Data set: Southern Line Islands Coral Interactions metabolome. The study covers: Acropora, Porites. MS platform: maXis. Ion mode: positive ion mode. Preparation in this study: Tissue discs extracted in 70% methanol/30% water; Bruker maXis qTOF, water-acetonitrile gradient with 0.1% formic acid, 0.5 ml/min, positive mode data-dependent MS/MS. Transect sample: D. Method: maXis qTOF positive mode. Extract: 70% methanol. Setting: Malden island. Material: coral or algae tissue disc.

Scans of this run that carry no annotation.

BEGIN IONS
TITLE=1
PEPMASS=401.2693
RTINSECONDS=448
135.037 24
153.053 21
176.108 20
177.034 25
177.164 23
180.146 24
190.135 23
190.967 22
217.093 23
219.875 21
232.129 24
279.160 21
287.136 20
287.322 25
297.217 21
307.140 20
309.166 23
339.195 21
339.870 24
346.247 25
362.875 21
399.308 100
END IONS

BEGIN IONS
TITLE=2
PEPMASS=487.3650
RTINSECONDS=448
149.015 5
149.098 5
158.995 5
208.113 5
209.079 5
217.048 4
234.132 6
235.132 6
256.138 5
261.173 5
317.211 4
319.185 5
319.213 5
321.229 5
350.680 4
383.200 5
390.210 5
411.261 6
437.153 6
469.200 5
471.220 6
487.360 100
END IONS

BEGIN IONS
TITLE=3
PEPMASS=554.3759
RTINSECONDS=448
157.103 33
173.071 24
186.125 31
237.107 24
246.147 24
251.093 24
267.189 39
279.120 35
302.207 24
310.188 28
312.278 24
325.174 30
412.093 27
431.181 27
523.493 30
551.257 49
551.289 43
551.358 35
551.397 28
552.353 32
552.388 26
554.375 100
END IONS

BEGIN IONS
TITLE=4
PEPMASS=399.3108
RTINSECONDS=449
119.080 11
127.077 9
134.106 9
149.049 10
151.148 9
163.030 10
165.131 9
171.042 9
177.121 10
188.145 9
195.118 13
199.060 9
213.069 9
227.041 9
241.154 9
251.197 11
267.125 11
286.298 10
287.320 9
343.224 10
395.888 10
399.307 100
END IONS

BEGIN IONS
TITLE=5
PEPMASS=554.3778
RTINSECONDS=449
117.091 24
122.162 36
123.119 23
133.085 20
166.127 22
186.124 20
197.116 20
215.147 25
265.102 20
268.183 23
291.175 22
313.214 23
321.247 21
343.280 21
370.366 22
375.259 29
515.265 27
551.265 62
551.353 46
552.250 24
552.398 32
554.371 100
END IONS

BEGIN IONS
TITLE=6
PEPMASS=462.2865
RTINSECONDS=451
118.974 41
122.030 39
151.124 44
202.120 100
217.256 41
226.143 45
230.118 40
232.105 42
235.137 40
248.127 68
251.155 44
276.189 44
277.106 38
341.159 40
348.283 42
350.125 40
350.166 65
363.292 43
400.295 38
402.034 40
409.144 37
460.281 47
END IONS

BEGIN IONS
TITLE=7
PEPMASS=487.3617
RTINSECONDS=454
124.087 10
132.995 12
165.093 9
175.037 11
179.070 14
197.108 11
229.092 10
236.146 12
237.107 10
268.193 9
270.925 9
317.207 18
336.160 12
367.179 10
374.238 10
379.132 9
393.310 9
401.167 11
405.461 10
447.382 12
485.787 10
487.361 100
END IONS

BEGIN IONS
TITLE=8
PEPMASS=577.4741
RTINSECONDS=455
95.088 38
97.103 42
111.118 100
115.075 43
125.130 40
137.132 45
156.119 44
225.106 37
255.098 38
289.148 44
333.207 41
337.204 41
347.185 40
398.880 40
407.168 69
470.270 44
526.385 38
534.300 41
535.271 87
575.294 61
575.345 52
575.415 45
END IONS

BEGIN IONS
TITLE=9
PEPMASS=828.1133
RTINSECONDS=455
256.101 11
323.262 10
348.931 11
371.948 29
373.949 33
375.251 12
375.953 15
391.968 27
418.811 11
441.928 33
471.069 11
475.955 14
477.952 19
478.576 12
516.067 11
643.105 11
663.528 11
737.128 11
757.227 11
784.118 15
826.111 31
828.105 100
END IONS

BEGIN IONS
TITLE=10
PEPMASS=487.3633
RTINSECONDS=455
123.040 12
137.141 14
140.954 12
150.140 16
175.025 16
175.146 14
189.075 14
231.130 14
233.164 14
262.159 14
265.103 13
285.161 14
294.882 12
333.174 15
338.672 14
356.011 13
369.261 15
417.216 12
427.240 12
428.215 12
456.756 12
487.359 100
END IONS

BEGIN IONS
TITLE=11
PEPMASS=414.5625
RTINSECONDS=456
95.090 46
121.098 37
123.044 44
139.082 42
149.144 37
219.965 38
219.990 52
225.073 42
231.251 47
233.167 40
246.986 44
251.121 53
258.137 44
302.211 100
362.985 45
373.022 54
373.741 41
376.990 53
379.140 41
380.241 44
387.761 41
410.656 38
END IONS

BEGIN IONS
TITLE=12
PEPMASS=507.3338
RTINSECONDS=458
107.080 34
155.069 32
249.185 54
250.103 44
263.120 65
268.194 34
304.089 36
312.926 42
318.169 34
337.197 37
360.052 33
377.274 33
428.326 37
433.197 34
449.186 37
452.681 41
453.181 38
466.819 54
473.279 34
486.296 34
504.288 46
505.336 100
END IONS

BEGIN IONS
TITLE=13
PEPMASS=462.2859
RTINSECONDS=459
112.984 24
121.059 23
133.085 23
147.032 27
163.130 27
208.140 23
210.954 26
225.040 23
287.118 52
290.162 26
325.183 33
343.198 100
347.271 23
398.804 34
400.244 23
400.878 24
401.303 32
404.204 27
421.741 27
433.184 26
460.310 24
462.288 44
END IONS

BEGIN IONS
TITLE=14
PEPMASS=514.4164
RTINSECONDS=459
122.075 23
127.111 21
161.092 25
185.103 23
220.927 22
221.119 28
230.142 40
234.123 22
266.018 21
273.082 21
273.174 22
286.205 37
297.190 23
337.321 22
342.268 100
343.188 37
344.299 22
374.843 24
398.329 35
399.335 24
432.240 24
454.339 21
END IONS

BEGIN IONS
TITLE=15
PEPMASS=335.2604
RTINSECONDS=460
107.087 30
109.072 33
109.100 31
119.092 33
121.105 30
123.082 62
131.000 29
151.100 30
171.113 28
179.144 100
184.024 31
184.175 37
193.157 37
201.127 28
221.075 31
224.124 30
224.957 28
234.086 43
259.091 34
261.180 32
262.998 30
279.128 38
END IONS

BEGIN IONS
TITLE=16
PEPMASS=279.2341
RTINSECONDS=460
98.977 28
109.104 36
132.079 30
135.081 37
148.986 29
149.028 57
150.093 95
150.944 54
151.085 34
162.102 49
168.956 100
184.113 27
185.227 21
187.145 25
201.125 30
212.138 32
213.055 27
219.176 28
236.113 40
248.944 32
251.150 34
252.938 40
END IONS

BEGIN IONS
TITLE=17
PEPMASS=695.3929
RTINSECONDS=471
119.087 22
124.051 28
140.062 24
165.086 23
209.154 26
215.123 23
217.200 24
233.116 24
256.145 25
288.925 24
321.219 29
363.136 23
409.177 30
410.152 22
416.281 23
438.940 22
439.261 22
550.808 24
612.383 23
615.371 24
637.417 22
695.394 100
END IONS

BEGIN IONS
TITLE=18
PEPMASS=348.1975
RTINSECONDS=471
172.140 59
179.119 53
194.047 65
202.932 73
209.045 64
219.064 64
219.176 55
220.182 97
235.127 72
235.205 69
255.174 67
273.108 67
285.041 64
293.046 53
312.972 53
314.283 53
317.137 100
333.276 55
335.156 100
336.151 68
345.204 55
348.201 73
END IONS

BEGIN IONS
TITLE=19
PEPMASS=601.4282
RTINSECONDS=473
113.098 83
145.106 53
157.100 50
179.114 57
184.137 48
190.121 47
233.178 53
267.122 59
279.081 76
297.096 56
309.229 48
319.150 77
324.186 60
340.252 49
347.178 59
387.240 72
416.181 49
435.183 49
491.264 51
599.293 47
599.341 58
599.440 100
END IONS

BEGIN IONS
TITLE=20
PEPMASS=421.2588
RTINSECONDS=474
100.113 38
131.088 29
137.127 31
151.156 41
153.055 100
161.090 29
171.066 40
179.111 32
196.963 29
220.933 29
251.102 36
294.233 34
295.067 31
304.172 34
309.174 29
309.202 34
361.205 34
362.909 38
366.196 29
375.197 31
401.268 49
419.285 55
END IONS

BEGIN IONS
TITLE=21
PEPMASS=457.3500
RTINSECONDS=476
121.122 12
137.092 15
138.100 14
146.053 16
147.119 14
169.088 15
175.024 16
229.110 12
231.096 15
235.092 13
264.057 14
305.129 14
318.094 15
331.280 13
347.178 15
348.187 15
352.154 12
361.231 13
372.196 14
391.241 14
395.445 12
457.351 100
END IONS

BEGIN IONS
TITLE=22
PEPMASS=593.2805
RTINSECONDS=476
108.084 21
185.135 13
193.099 12
207.090 11
233.125 12
265.111 12
279.140 13
284.137 17
299.132 11
300.168 11
321.229 11
349.202 15
378.226 19
389.294 11
398.176 14
513.374 12
533.258 17
534.340 27
590.370 14
591.373 21
591.423 19
593.272 100
END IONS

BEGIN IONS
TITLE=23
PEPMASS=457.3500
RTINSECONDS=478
109.102 62
175.111 63
179.109 58
205.098 53
207.135 67
237.006 56
242.126 63
272.713 62
278.217 53
286.207 53
311.315 56
313.218 63
343.201 77
361.291 67
371.243 53
389.271 56
389.302 100
391.374 63
397.251 53
427.251 51
454.499 58
457.344 65
END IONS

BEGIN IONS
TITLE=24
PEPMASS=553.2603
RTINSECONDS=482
101.059 9
137.092 9
139.077 9
163.147 9
167.145 10
197.153 9
210.192 9
247.197 8
284.124 10
295.156 8
307.185 10
332.147 9
357.172 10
477.210 9
478.245 8
491.264 8
539.253 9
550.254 16
550.385 9
551.268 12
551.351 19
553.259 100
END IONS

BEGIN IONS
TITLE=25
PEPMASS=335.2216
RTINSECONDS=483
101.067 46
114.080 52
123.084 42
129.066 51
136.119 43
151.043 50
152.109 58
163.145 50
173.081 39
178.161 37
217.048 37
223.088 37
224.128 100
225.129 48
234.192 47
279.147 39
290.113 42
313.042 48
319.189 43
328.172 39
332.139 44
333.186 45
END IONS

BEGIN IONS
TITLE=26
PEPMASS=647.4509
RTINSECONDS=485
161.104 5
183.093 5
220.932 6
251.102 6
329.211 7
333.277 10
335.219 100
336.224 30
337.227 8
343.196 13
344.193 8
349.197 6
357.191 5
361.201 6
376.412 5
378.190 5
385.995 6
427.235 6
459.780 6
489.421 5
645.453 6
647.446 6
END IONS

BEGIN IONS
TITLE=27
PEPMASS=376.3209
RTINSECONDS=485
73.928 55
120.079 50
137.096 63
149.130 49
155.007 51
158.095 62
169.088 49
176.050 68
223.097 54
232.080 50
257.063 52
261.157 56
263.020 68
270.224 55
277.142 62
313.154 54
317.165 54
319.198 54
361.249 54
373.376 62
374.382 54
376.323 100
END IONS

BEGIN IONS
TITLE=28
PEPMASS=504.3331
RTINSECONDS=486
135.035 26
137.126 25
151.075 25
190.125 39
190.157 28
197.078 66
203.113 30
221.178 24
232.906 28
254.142 29
263.204 26
329.735 27
333.277 36
335.217 35
337.129 25
349.231 28
392.203 30
441.282 26
443.343 25
444.309 37
487.284 28
504.331 100
END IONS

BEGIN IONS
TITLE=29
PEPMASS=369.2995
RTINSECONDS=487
111.115 24
139.037 24
147.116 23
157.100 46
163.038 25
169.057 22
169.127 35
170.969 29
185.040 24
205.183 23
238.113 24
255.101 25
258.159 22
268.278 29
298.114 22
309.138 24
311.157 24
322.157 25
328.233 24
335.211 29
337.200 24
369.295 100
END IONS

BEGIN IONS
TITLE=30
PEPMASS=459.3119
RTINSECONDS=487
121.061 25
123.042 24
123.117 24
127.048 28
130.137 22
151.151 22
161.051 21
165.057 21
184.075 25
193.079 30
209.079 22
233.228 22
238.123 21
287.232 20
335.146 24
335.266 26
371.160 20
375.212 24
391.201 20
403.320 22
425.266 24
459.309 100
END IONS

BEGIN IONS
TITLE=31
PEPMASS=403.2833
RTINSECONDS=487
121.063 48
123.037 41
140.954 41
147.078 43
155.071 44
171.139 42
172.090 54
219.093 51
231.090 44
263.162 45
277.142 47
277.205 42
293.155 42
319.189 82
324.283 45
335.168 43
337.205 100
338.206 64
339.199 42
361.178 57
362.242 45
386.267 50
END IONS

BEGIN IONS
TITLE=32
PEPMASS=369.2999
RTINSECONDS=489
109.102 54
111.119 51
117.069 47
119.018 54
119.085 47
128.059 49
131.075 58
137.131 100
138.049 66
189.126 56
201.040 54
206.191 49
219.174 54
268.252 57
270.978 51
274.155 60
317.137 49
317.199 63
321.208 54
336.155 60
339.228 52
349.176 53
END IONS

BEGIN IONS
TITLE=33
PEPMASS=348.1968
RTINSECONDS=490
123.095 10
137.057 10
139.115 10
157.096 10
203.114 10
203.141 11
207.098 9
219.174 100
220.096 10
220.179 16
235.046 10
236.116 9
240.182 12
256.056 9
280.926 10
289.143 16
289.210 10
301.215 9
317.137 14
318.137 9
335.153 31
343.162 17
END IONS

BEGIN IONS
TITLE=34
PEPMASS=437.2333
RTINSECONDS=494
107.086 32
109.079 36
119.986 36
123.120 52
137.138 32
163.155 39
167.065 35
167.106 42
181.085 32
187.008 38
233.231 47
251.162 33
284.144 32
294.892 33
325.204 32
336.203 41
354.162 32
361.205 44
410.280 38
435.190 35
435.264 37
435.310 100
END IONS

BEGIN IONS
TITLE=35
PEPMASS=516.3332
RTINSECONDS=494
109.064 21
167.109 20
183.058 20
218.069 20
242.064 25
248.127 57
266.136 45
274.158 21
275.178 21
319.071 19
319.193 21
345.194 23
363.170 21
378.179 21
405.215 19
405.253 34
429.286 28
429.362 26
456.318 29
513.396 23
514.326 21
516.328 100
END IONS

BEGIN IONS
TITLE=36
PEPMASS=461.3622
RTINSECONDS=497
93.082 34
107.084 35
109.067 33
111.006 34
137.089 31
231.163 31
239.070 38
257.270 32
277.175 32
303.197 31
331.190 32
335.212 36
346.199 42
347.181 34
351.183 31
401.247 32
417.203 39
443.344 61
445.364 32
459.303 47
459.351 55
461.357 100
END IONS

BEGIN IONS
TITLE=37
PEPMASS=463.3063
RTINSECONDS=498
109.100 32
133.104 30
177.161 32
179.076 34
215.149 34
225.078 36
233.110 30
256.993 31
274.990 32
292.893 32
302.165 28
306.091 28
317.222 39
351.176 38
389.259 65
407.243 31
419.320 36
443.317 30
460.357 38
460.801 33
461.354 100
463.301 77
END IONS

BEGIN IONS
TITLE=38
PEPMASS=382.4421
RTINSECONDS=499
105.067 18
107.095 16
109.101 28
121.096 16
126.065 17
136.119 19
157.018 18
161.097 20
162.107 21
164.082 18
181.170 20
185.046 16
188.921 22
189.159 15
193.080 16
213.195 20
214.254 16
270.326 21
271.155 16
322.172 16
333.650 21
382.439 100
END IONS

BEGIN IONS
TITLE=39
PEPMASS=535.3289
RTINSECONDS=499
125.026 25
153.093 34
193.122 26
209.157 26
219.149 24
235.129 25
268.115 27
277.073 24
287.155 30
295.142 25
335.242 26
347.219 25
361.272 49
375.236 24
393.168 34
410.720 29
422.231 26
433.329 26
442.052 29
533.325 35
533.382 36
535.324 100
END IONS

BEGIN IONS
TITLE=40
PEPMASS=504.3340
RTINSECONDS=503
111.004 14
131.090 14
138.128 13
164.937 13
208.131 32
236.127 31
267.060 15
277.159 13
329.197 14
330.169 20
389.311 14
439.369 13
442.298 27
443.357 29
444.311 28
445.304 24
445.337 19
446.314 17
501.377 23
502.321 28
502.383 16
504.331 100
END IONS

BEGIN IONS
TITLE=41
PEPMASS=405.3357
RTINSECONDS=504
94.027 42
108.044 37
136.078 38
166.121 42
167.109 37
176.109 43
179.130 37
182.050 44
207.179 45
212.129 48
221.163 43
235.141 43
249.176 42
250.177 100
251.183 39
266.173 85
277.169 42
291.214 39
331.212 40
333.171 59
343.206 42
403.260 81
END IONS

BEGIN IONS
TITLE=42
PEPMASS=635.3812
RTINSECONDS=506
108.042 21
134.095 28
147.078 21
226.947 22
237.114 20
249.177 33
267.090 19
291.067 20
295.163 22
348.143 20
355.276 20
398.280 23
430.256 19
431.190 20
523.380 24
551.257 34
576.396 39
577.390 20
632.419 35
633.363 34
633.397 25
635.384 100
END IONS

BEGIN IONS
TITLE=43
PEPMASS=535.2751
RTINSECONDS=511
99.078 5
111.122 5
137.135 5
151.117 5
153.162 5
163.074 5
187.104 6
263.117 5
269.146 5
273.079 5
283.316 5
293.135 5
305.172 5
400.292 5
431.409 5
445.276 5
448.174 5
505.255 5
507.272 6
508.277 5
533.424 5
535.270 100
END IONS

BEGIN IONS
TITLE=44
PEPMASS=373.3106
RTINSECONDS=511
109.102 74
111.117 96
121.105 77
123.015 64
135.079 81
167.070 98
191.069 85
201.136 66
233.113 83
237.107 75
251.049 77
255.155 72
260.120 64
290.212 77
307.259 64
309.061 74
314.202 75
327.906 68
340.278 100
344.180 70
347.167 66
367.054 64
END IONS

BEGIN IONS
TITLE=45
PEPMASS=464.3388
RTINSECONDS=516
111.044 35
155.106 37
163.107 35
178.087 35
183.139 34
185.124 37
190.121 54
191.109 100
203.148 33
219.107 38
221.146 33
223.102 43
232.137 45
237.170 37
250.144 95
253.141 32
306.205 59
327.228 49
461.274 41
461.316 37
462.362 39
464.335 61
END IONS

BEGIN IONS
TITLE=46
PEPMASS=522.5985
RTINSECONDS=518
80.883 12
99.078 15
127.054 12
135.118 11
137.133 13
150.093 12
163.119 15
181.090 13
192.139 24
197.074 14
209.085 12
236.131 20
251.121 19
264.115 11
282.135 12
341.155 12
430.281 15
478.510 12
504.435 12
519.391 13
520.418 12
522.597 100
END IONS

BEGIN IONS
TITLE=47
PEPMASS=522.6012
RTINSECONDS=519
66.091 16
111.044 15
139.037 13
164.921 15
169.085 17
194.982 16
209.082 14
233.143 14
264.123 41
265.121 14
270.337 17
276.152 16
277.182 15
309.166 15
329.735 14
341.295 14
459.375 17
460.280 14
464.532 18
519.383 16
520.506 14
522.601 100
END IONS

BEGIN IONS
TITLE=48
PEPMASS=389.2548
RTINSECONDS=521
123.121 23
124.046 20
132.095 18
142.031 19
172.950 18
173.140 15
185.024 16
187.033 19
191.144 19
208.935 15
229.848 15
239.174 17
253.141 14
265.103 16
289.212 17
301.215 16
303.243 19
333.200 17
343.236 27
359.195 15
387.240 30
389.252 100
END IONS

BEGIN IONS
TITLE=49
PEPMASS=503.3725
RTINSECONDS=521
125.086 54
140.142 56
155.069 43
163.109 73
164.087 49
205.127 42
221.152 48
231.120 42
251.121 43
259.167 45
276.120 46
357.218 49
407.211 46
415.348 46
436.305 47
444.363 47
461.340 48
470.464 43
484.371 52
501.191 43
501.347 66
501.392 100
END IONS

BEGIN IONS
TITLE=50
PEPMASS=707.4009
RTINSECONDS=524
108.088 14
123.041 15
193.169 15
248.128 13
281.086 14
294.165 14
323.299 14
346.171 36
347.170 23
366.246 13
410.489 13
425.247 13
446.310 13
489.276 14
545.246 13
565.385 13
610.666 16
704.405 14
705.298 14
705.429 14
705.461 15
707.394 100
END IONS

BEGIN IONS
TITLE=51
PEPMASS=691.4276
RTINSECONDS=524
171.103 19
207.139 14
218.920 25
277.169 15
279.126 23
289.179 16
321.847 15
330.239 14
335.139 14
374.177 16
377.089 14
385.228 20
389.291 14
426.315 15
445.293 14
446.188 14
450.352 17
583.309 14
623.889 17
689.429 21
689.496 20
691.419 100
END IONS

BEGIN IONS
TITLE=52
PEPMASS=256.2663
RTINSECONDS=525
95.092 45
96.084 41
98.097 85
99.099 41
101.947 54
109.100 42
112.112 41
127.133 37
133.101 39
135.083 41
140.147 95
155.183 40
161.133 57
168.178 54
178.002 37
182.193 38
187.126 38
200.972 42
209.137 40
224.232 50
238.252 100
239.250 62
END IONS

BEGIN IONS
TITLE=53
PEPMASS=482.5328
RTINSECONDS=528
109.104 18
121.115 19
123.079 23
125.130 18
127.142 21
143.093 21
147.124 19
177.084 22
185.081 19
191.196 21
237.144 20
240.280 24
248.134 19
254.285 28
282.317 18
329.139 19
386.276 19
396.216 20
464.521 23
479.274 22
480.524 25
482.530 100
END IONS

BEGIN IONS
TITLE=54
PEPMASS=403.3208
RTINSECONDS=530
97.064 49
107.084 62
109.066 81
118.090 60
121.098 68
197.119 59
235.122 51
237.113 62
243.146 66
249.182 74
255.152 74
258.117 52
289.141 52
308.236 56
312.134 55
315.041 64
330.954 52
331.197 53
345.233 55
347.253 56
359.214 51
403.315 100
END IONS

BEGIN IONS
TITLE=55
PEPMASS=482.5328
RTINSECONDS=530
67.940 9
111.121 8
125.137 9
135.124 7
179.148 10
229.124 10
236.160 11
246.169 9
254.283 23
255.117 8
255.292 11
268.288 8
333.275 9
349.222 8
362.219 8
369.191 8
449.738 8
455.272 8
464.523 20
480.301 13
480.506 23
482.526 100
END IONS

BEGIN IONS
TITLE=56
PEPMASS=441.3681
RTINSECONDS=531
93.076 49
96.088 41
111.111 41
135.118 100
137.096 42
148.045 54
149.090 49
153.058 44
158.964 41
163.150 54
167.029 43
191.182 47
192.911 45
231.217 48
237.101 43
268.167 46
287.240 63
318.204 45
369.746 45
407.355 49
438.485 68
441.366 97
END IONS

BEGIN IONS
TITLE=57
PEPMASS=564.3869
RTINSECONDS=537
125.128 38
137.131 72
139.070 38
195.111 42
197.075 38
212.170 43
226.947 90
235.178 40
275.168 38
314.241 40
349.176 50
353.249 47
370.256 43
391.195 40
484.384 39
503.335 57
504.367 51
505.352 62
535.281 39
561.437 46
561.821 41
564.380 100
END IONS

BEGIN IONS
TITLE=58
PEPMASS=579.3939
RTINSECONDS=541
133.101 42
154.166 39
174.080 48
189.126 39
237.110 38
238.106 69
249.108 37
251.122 44
253.147 44
267.064 40
290.168 39
317.170 50
339.955 50
393.176 40
445.339 45
465.256 41
468.295 38
505.312 77
555.700 38
576.397 48
576.892 57
577.373 100
END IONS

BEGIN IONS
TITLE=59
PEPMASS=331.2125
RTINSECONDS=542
97.064 27
101.971 24
111.046 30
117.065 24
135.002 20
135.090 27
137.096 42
142.157 21
145.033 21
161.062 26
178.116 22
184.035 24
218.861 27
232.138 24
242.151 24
254.984 19
255.152 29
263.120 28
287.178 29
299.115 21
315.176 24
331.210 100
END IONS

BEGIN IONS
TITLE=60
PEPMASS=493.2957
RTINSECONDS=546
109.063 64
137.060 56
149.132 58
195.104 73
207.098 52
221.116 66
237.144 51
243.202 62
247.163 59
266.157 57
277.163 58
305.182 57
361.233 55
375.324 51
391.240 52
406.303 58
473.434 64
490.314 58
490.385 55
490.813 53
491.245 100
491.311 56
END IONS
